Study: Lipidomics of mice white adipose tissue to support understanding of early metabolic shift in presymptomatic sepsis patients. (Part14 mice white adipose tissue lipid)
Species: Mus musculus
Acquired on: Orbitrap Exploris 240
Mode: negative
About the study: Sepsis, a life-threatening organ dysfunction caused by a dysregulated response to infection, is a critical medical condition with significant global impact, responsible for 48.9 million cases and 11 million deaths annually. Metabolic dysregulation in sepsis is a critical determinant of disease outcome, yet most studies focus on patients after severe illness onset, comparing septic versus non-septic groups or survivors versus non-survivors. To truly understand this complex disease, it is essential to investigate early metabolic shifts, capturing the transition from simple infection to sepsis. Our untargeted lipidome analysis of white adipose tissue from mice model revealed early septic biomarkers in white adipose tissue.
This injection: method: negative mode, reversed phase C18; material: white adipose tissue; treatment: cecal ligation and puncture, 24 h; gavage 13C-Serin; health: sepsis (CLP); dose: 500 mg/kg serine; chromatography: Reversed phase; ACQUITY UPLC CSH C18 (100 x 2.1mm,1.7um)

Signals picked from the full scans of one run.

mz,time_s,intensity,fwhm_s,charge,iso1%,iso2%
283.006,38,4.6e5,5,-,-,-
301.914,38,4.0e5,5,-,-,-
254.937,38,2.7e5,5,-,-,-
342.992,38,2.6e5,5,1,34,-
300.999,38,2.5e5,5,-,-,-
461.977,38,2.4e5,3,-,-,-
337.890,38,2.1e5,5,-,-,-
421.956,38,2.0e5,4,-,-,-
325.017,38,1.8e5,5,-,-,-
209.039,38,1.8e5,5,-,-,-
479.030,38,1.8e5,4,-,-,-
205.044,38,1.5e5,4,-,-,-
431.985,38,1.5e5,5,-,-,-
347.919,38,1.5e5,5,-,-,-
327.932,38,1.4e5,5,-,-,-
355.009,38,1.4e5,5,-,-,-
301.931,39,9.0e5,5,1,11,7
385.961,39,7.8e5,5,1,21,-
384.000,39,7.2e5,3,1,31,18
535.996,39,7.1e5,4,1,47,26
365.903,39,6.8e5,5,1,21,78
459.998,39,6.5e5,4,1,38,20
219.060,39,5.8e5,7,1,13,-
282.010,39,5.8e5,5,-,-,-
225.008,39,4.2e5,5,-,-,-
262.930,39,3.4e5,5,-,-,-
255.945,39,2.3e5,5,-,-,-
357.966,39,2.0e5,4,-,-,-
241.039,39,1.9e5,5,-,-,-
373.935,39,1.9e5,5,-,-,-
507.983,39,1.7e5,4,-,-,-
253.015,39,1.7e5,5,-,-,-
265.973,39,1.7e5,5,-,-,-
319.080,39,1.6e5,5,-,-,-
387.000,39,1.6e5,3,-,-,-
297.939,39,1.5e5,4,-,-,-
289.906,40,8.2e5,5,1,11,71
224.027,40,5.4e5,5,-,-,-
497.954,40,1.7e5,4,-,-,-
288.936,40,4.6e5,21,-,-,-
